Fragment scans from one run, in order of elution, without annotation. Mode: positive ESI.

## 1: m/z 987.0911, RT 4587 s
927.024 = 3% / 951.141 = 2% / 968.041 = 3% / 969.271 = 32% / 970.226 = 100% / 970.950 = 3%

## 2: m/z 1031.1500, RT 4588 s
656.889 = 4% / 658.809 = 5% / 929.083 = 4% / 971.115 = 10% / 972.037 = 4% / 995.482 = 9% / 1013.045 = 40% / 1014.294 = 100% / 1015.286 = 6% / 1023.605 = 6%

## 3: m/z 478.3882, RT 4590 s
418.456 = 15% / 419.253 = 9% / 420.372 = 15% / 421.351 = 13% / 436.471 = 7% / 437.285 = 9% / 442.523 = 13% / 443.313 = 11% / 460.467 = 100% / 461.389 = 65%

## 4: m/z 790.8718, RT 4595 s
124.999 = 4% / 184.073 = 81% / 185.076 = 12% / 186.077 = 5% / 282.315 = 5% / 300.325 = 100% / 338.377 = 21% / 534.596 = 10% / 772.863 = 4% / 790.876 = 25%

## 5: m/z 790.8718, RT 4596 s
184.104 = 2% / 300.343 = 100% / 605.656 = 14% / 649.627 = 3% / 772.881 = 4% / 773.878 = 4%

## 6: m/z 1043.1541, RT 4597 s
588.622 = 8% / 619.750 = 7% / 715.809 = 9% / 790.787 = 6% / 983.152 = 8% / 1007.479 = 11% / 1008.318 = 7% / 1025.187 = 55% / 1026.216 = 100% / 1026.867 = 9%

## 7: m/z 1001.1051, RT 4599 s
356.434 = 10% / 844.917 = 10% / 926.078 = 9% / 939.021 = 10% / 941.091 = 11% / 943.105 = 13% / 965.245 = 10% / 966.254 = 12% / 983.124 = 100% / 984.211 = 75%

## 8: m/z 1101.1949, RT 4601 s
1066.373 = 3% / 1083.512 = 7% / 1084.365 = 100% / 1085.008 = 5%

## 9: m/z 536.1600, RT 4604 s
149.044 = 55% / 167.055 = 16% / 221.083 = 10% / 223.063 = 9% / 281.050 = 58% / 299.061 = 100% / 341.017 = 8% / 344.975 = 26% / 359.027 = 15% / 415.035 = 35%

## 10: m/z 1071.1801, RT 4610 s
253.264 = 8% / 1010.138 = 8% / 1011.132 = 12% / 1012.160 = 15% / 1013.270 = 8% / 1028.513 = 8% / 1036.427 = 19% / 1039.275 = 9% / 1053.194 = 59% / 1054.290 = 100%

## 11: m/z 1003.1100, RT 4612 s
123.970 = 33% / 133.998 = 32% / 157.001 = 32% / 184.072 = 100% / 241.284 = 34% / 412.717 = 33% / 759.405 = 34% / 880.966 = 38% / 896.056 = 32%

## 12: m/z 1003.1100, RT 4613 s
592.026 = 8% / 713.611 = 7% / 823.770 = 7% / 913.821 = 8% / 942.747 = 16% / 944.108 = 7% / 967.735 = 12% / 985.192 = 100% / 986.169 = 63% / 994.703 = 13%

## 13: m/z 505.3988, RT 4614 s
281.235 = 14% / 282.198 = 10% / 429.482 = 11% / 445.677 = 17% / 447.333 = 27% / 469.486 = 20% / 487.471 = 100% / 488.518 = 26% / 489.252 = 10% / 497.241 = 21%

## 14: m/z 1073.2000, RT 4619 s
349.784 = 7% / 750.971 = 9% / 891.151 = 7% / 941.919 = 9% / 990.193 = 7% / 1011.962 = 8% / 1013.100 = 13% / 1015.066 = 8% / 1055.252 = 58% / 1056.333 = 100%

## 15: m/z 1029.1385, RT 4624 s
916.046 = 5% / 931.015 = 7% / 933.617 = 5% / 969.046 = 9% / 971.179 = 6% / 994.135 = 7% / 998.989 = 16% / 1010.610 = 15% / 1011.595 = 53% / 1012.327 = 100%

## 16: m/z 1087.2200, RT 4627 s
985.401 = 15% / 1001.949 = 12% / 1027.163 = 15% / 1028.017 = 14% / 1029.178 = 40% / 1034.228 = 20% / 1052.374 = 18% / 1058.309 = 17% / 1069.478 = 87% / 1070.457 = 100%

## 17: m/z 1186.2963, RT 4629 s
900.022 = 19% / 1019.179 = 39% / 1102.313 = 31% / 1109.728 = 22% / 1128.060 = 45% / 1129.474 = 24% / 1169.395 = 93% / 1170.407 = 100% / 1171.294 = 22% / 1183.450 = 17%

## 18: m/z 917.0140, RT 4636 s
282.315 = 1% / 296.330 = 3% / 300.325 = 14% / 328.357 = 1% / 338.377 = 3% / 352.393 = 6% / 356.388 = 27% / 899.002 = 5% / 917.013 = 100%

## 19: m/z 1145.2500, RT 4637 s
140.954 = 11% / 173.095 = 25% / 201.127 = 100% / 202.130 = 15% / 230.263 = 13% / 402.740 = 11% / 504.488 = 11% / 540.869 = 11% / 996.103 = 11% / 1030.517 = 13%

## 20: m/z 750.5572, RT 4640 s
338.398 = 34% / 364.322 = 54% / 387.375 = 30% / 390.371 = 66% / 392.335 = 40% / 577.771 = 100% / 578.793 = 30% / 579.782 = 38% / 595.771 = 36% / 732.552 = 70%

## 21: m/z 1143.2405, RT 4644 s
858.671 = 5% / 891.776 = 8% / 960.077 = 7% / 960.965 = 6% / 1015.592 = 7% / 1083.632 = 14% / 1097.281 = 7% / 1107.373 = 12% / 1125.167 = 43% / 1126.473 = 100%

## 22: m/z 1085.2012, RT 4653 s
508.757 = 10% / 660.821 = 7% / 811.797 = 8% / 913.251 = 7% / 1023.005 = 8% / 1025.082 = 12% / 1041.211 = 9% / 1050.558 = 12% / 1067.194 = 52% / 1068.254 = 100%

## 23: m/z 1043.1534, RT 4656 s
715.969 = 11% / 789.120 = 10% / 983.303 = 19% / 997.275 = 10% / 1007.167 = 17% / 1008.420 = 12% / 1013.322 = 16% / 1025.182 = 100% / 1026.231 = 64% / 1026.969 = 10%

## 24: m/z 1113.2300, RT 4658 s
400.716 = 22% / 861.261 = 23% / 991.311 = 20% / 1053.263 = 46% / 1055.260 = 43% / 1067.550 = 32% / 1077.642 = 29% / 1095.321 = 100% / 1096.292 = 25% / 1111.324 = 33%

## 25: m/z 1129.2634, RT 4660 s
821.951 = 27% / 840.862 = 23% / 945.021 = 30% / 973.305 = 22% / 998.296 = 34% / 1001.937 = 28% / 1069.211 = 36% / 1084.336 = 29% / 1086.113 = 22% / 1111.389 = 100%

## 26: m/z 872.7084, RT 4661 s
184.029 = 100% / 602.733 = 7% / 687.817 = 13% / 811.036 = 6% / 812.774 = 15% / 813.755 = 14% / 814.589 = 8% / 854.303 = 14% / 854.936 = 49% / 855.992 = 17%

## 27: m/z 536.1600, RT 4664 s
149.044 = 42% / 167.055 = 12% / 221.084 = 11% / 281.050 = 63% / 299.061 = 100% / 344.975 = 11% / 359.028 = 15% / 415.035 = 59% / 476.869 = 14% / 503.106 = 13%

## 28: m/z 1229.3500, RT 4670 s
835.917 = 44% / 1151.588 = 24% / 1170.317 = 32% / 1171.450 = 31% / 1172.506 = 22% / 1210.876 = 40% / 1211.573 = 100% / 1212.741 = 53% / 1213.775 = 36% / 1227.405 = 33%

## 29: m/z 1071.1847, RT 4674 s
774.020 = 7% / 922.969 = 6% / 923.773 = 6% / 985.888 = 7% / 1011.260 = 14% / 1012.152 = 14% / 1035.508 = 6% / 1036.332 = 7% / 1053.180 = 41% / 1054.284 = 100%

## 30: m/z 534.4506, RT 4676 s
447.343 = 5% / 474.424 = 15% / 475.326 = 6% / 476.523 = 13% / 488.693 = 6% / 489.524 = 6% / 498.595 = 9% / 499.502 = 12% / 516.597 = 100% / 517.524 = 29%

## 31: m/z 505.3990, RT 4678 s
283.318 = 13% / 343.109 = 9% / 417.343 = 11% / 429.466 = 8% / 445.380 = 16% / 447.408 = 23% / 469.495 = 10% / 487.579 = 100% / 488.455 = 17% / 497.121 = 8%

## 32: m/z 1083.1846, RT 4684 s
184.073 = 33% / 201.902 = 7% / 217.246 = 6% / 244.877 = 6% / 279.755 = 5% / 301.817 = 6% / 613.951 = 5% / 740.357 = 6% / 908.235 = 6% / 1083.185 = 100%

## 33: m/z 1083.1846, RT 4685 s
798.894 = 17% / 995.588 = 20% / 1009.283 = 31% / 1023.154 = 55% / 1023.927 = 17% / 1025.180 = 25% / 1040.282 = 14% / 1048.347 = 41% / 1065.236 = 65% / 1066.340 = 100%

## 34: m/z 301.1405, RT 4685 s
138.000 = 2% / 240.231 = 10% / 240.940 = 2% / 245.076 = 1% / 261.107 = 1% / 262.930 = 1% / 277.823 = 2% / 282.315 = 4% / 283.206 = 1% / 301.140 = 100%

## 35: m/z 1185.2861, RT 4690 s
1037.751 = 8% / 1095.703 = 11% / 1100.122 = 7% / 1125.222 = 11% / 1126.185 = 6% / 1128.018 = 11% / 1156.977 = 7% / 1167.449 = 39% / 1168.511 = 100% / 1183.305 = 10%

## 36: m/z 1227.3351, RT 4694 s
675.933 = 16% / 782.685 = 11% / 998.031 = 11% / 1068.184 = 12% / 1113.346 = 13% / 1167.386 = 27% / 1173.527 = 14% / 1189.346 = 17% / 1209.424 = 68% / 1210.587 = 100%

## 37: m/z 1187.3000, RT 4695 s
839.249 = 17% / 962.202 = 18% / 1075.082 = 15% / 1101.286 = 27% / 1102.217 = 27% / 1113.184 = 32% / 1126.875 = 22% / 1151.206 = 25% / 1169.570 = 100% / 1170.600 = 85%

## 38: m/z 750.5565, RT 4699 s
121.102 = 7% / 146.981 = 8% / 184.073 = 100% / 185.076 = 22% / 185.793 = 6% / 361.274 = 12% / 387.287 = 42% / 421.109 = 6% / 520.866 = 6% / 626.580 = 14%

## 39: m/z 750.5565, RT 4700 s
364.311 = 100% / 387.373 = 42% / 390.381 = 99% / 392.292 = 32% / 595.793 = 26% / 596.837 = 39% / 626.718 = 21% / 690.609 = 26% / 732.733 = 100% / 733.759 = 45%

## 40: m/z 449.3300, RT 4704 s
141.171 = 35% / 142.176 = 23% / 289.205 = 29% / 290.232 = 50% / 291.221 = 53% / 308.245 = 19% / 309.280 = 13% / 391.355 = 22% / 431.419 = 100% / 432.473 = 14%

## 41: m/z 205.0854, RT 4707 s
95.066 = 10% / 121.148 = 16% / 135.123 = 13% / 146.914 = 14% / 149.084 = 100% / 163.135 = 23% / 163.998 = 19% / 177.100 = 16% / 187.077 = 55% / 188.130 = 18%

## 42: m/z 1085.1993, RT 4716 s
832.866 = 16% / 972.409 = 16% / 1025.271 = 22% / 1026.255 = 19% / 1027.384 = 19% / 1049.977 = 21% / 1055.607 = 14% / 1067.391 = 100% / 1068.332 = 91% / 1075.795 = 13%

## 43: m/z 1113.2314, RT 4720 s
557.699 = 43% / 605.535 = 26% / 639.491 = 35% / 659.910 = 21% / 800.798 = 22% / 886.243 = 38% / 1070.099 = 26% / 1083.198 = 59% / 1095.242 = 100% / 1096.226 = 35%

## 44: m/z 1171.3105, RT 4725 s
569.264 = 29% / 838.115 = 24% / 919.791 = 32% / 1042.168 = 26% / 1060.455 = 47% / 1109.064 = 20% / 1111.610 = 48% / 1113.777 = 43% / 1139.556 = 18% / 1153.114 = 100%

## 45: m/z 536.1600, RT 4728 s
149.044 = 44% / 167.055 = 14% / 221.084 = 10% / 223.063 = 10% / 281.050 = 63% / 299.061 = 100% / 344.975 = 16% / 359.027 = 16% / 415.035 = 54% / 476.869 = 16%

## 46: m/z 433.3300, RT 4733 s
127.131 = 16% / 141.151 = 15% / 210.992 = 9% / 275.150 = 29% / 289.086 = 28% / 319.083 = 15% / 320.938 = 100% / 322.963 = 70% / 415.424 = 23% / 416.334 = 14%

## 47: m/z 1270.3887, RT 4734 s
666.549 = 30% / 694.743 = 46% / 789.468 = 29% / 924.156 = 34% / 1197.132 = 32% / 1213.316 = 46% / 1224.630 = 25% / 1236.061 = 47% / 1253.618 = 100% / 1254.484 = 68%

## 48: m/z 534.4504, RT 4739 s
439.656 = 7% / 447.463 = 8% / 474.426 = 24% / 476.443 = 15% / 477.440 = 9% / 492.321 = 8% / 498.695 = 15% / 516.429 = 100% / 517.491 = 67% / 525.813 = 11%

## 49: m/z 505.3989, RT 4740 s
283.217 = 12% / 417.387 = 9% / 429.453 = 10% / 443.509 = 7% / 445.510 = 19% / 447.404 = 26% / 463.463 = 7% / 487.485 = 100% / 488.341 = 18% / 496.909 = 24%

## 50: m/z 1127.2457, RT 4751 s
941.771 = 23% / 963.141 = 36% / 983.313 = 23% / 997.881 = 23% / 1067.283 = 58% / 1082.587 = 20% / 1084.669 = 27% / 1091.560 = 21% / 1095.225 = 31% / 1109.554 = 100%

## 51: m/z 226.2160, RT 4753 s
86.122 = 36% / 100.105 = 29% / 141.120 = 22% / 150.112 = 28% / 166.107 = 70% / 167.133 = 100% / 169.072 = 7% / 184.154 = 8% / 208.241 = 39% / 209.192 = 22%

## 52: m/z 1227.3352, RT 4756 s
584.569 = 5% / 693.881 = 6% / 943.211 = 6% / 982.117 = 8% / 1167.427 = 9% / 1192.439 = 10% / 1197.425 = 7% / 1209.270 = 15% / 1210.625 = 100% / 1211.442 = 7%

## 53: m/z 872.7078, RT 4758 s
184.060 = 100% / 599.654 = 11% / 687.840 = 29% / 812.964 = 8% / 813.816 = 25% / 838.188 = 8% / 854.020 = 8% / 855.103 = 84% / 855.939 = 23% / 863.652 = 8%

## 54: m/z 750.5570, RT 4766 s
361.299 = 27% / 364.260 = 100% / 387.196 = 38% / 390.353 = 67% / 392.428 = 47% / 609.628 = 19% / 626.801 = 23% / 690.678 = 16% / 732.664 = 91% / 733.686 = 23%

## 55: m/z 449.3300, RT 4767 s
141.057 = 35% / 142.047 = 30% / 289.029 = 21% / 290.136 = 51% / 291.146 = 60% / 309.212 = 16% / 389.355 = 17% / 413.417 = 15% / 431.356 = 100% / 432.489 = 17%

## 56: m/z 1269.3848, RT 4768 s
646.018 = 8% / 658.458 = 12% / 687.500 = 7% / 1111.385 = 7% / 1209.481 = 12% / 1210.199 = 7% / 1216.886 = 13% / 1233.430 = 8% / 1251.723 = 33% / 1252.729 = 100%

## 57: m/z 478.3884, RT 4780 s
391.416 = 11% / 419.496 = 19% / 420.356 = 25% / 421.377 = 8% / 436.684 = 7% / 437.420 = 8% / 442.419 = 11% / 459.513 = 12% / 460.498 = 100% / 461.437 = 66%

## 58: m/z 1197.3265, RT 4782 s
516.857 = 39% / 702.215 = 27% / 725.841 = 31% / 770.592 = 31% / 873.842 = 31% / 991.709 = 27% / 1000.457 = 33% / 1138.421 = 83% / 1180.276 = 100% / 1181.208 = 54%

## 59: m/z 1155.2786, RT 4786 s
696.752 = 32% / 762.883 = 20% / 993.263 = 33% / 1053.603 = 17% / 1094.536 = 41% / 1095.220 = 21% / 1112.438 = 18% / 1119.846 = 46% / 1137.295 = 58% / 1138.403 = 100%

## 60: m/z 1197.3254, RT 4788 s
599.594 = 31% / 606.218 = 28% / 953.897 = 25% / 1079.665 = 44% / 1111.026 = 25% / 1126.957 = 33% / 1137.405 = 24% / 1149.319 = 47% / 1179.263 = 100% / 1180.262 = 84%

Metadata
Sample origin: Homo sapiens
Instrument: LTQ Orbitrap Velos
Run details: time: 48 h; method: lipidomics LC-MS/MS, HSST3 column, positive mode; material: primary lung fibroblasts; treatment: icMERS-CoV infection
Project: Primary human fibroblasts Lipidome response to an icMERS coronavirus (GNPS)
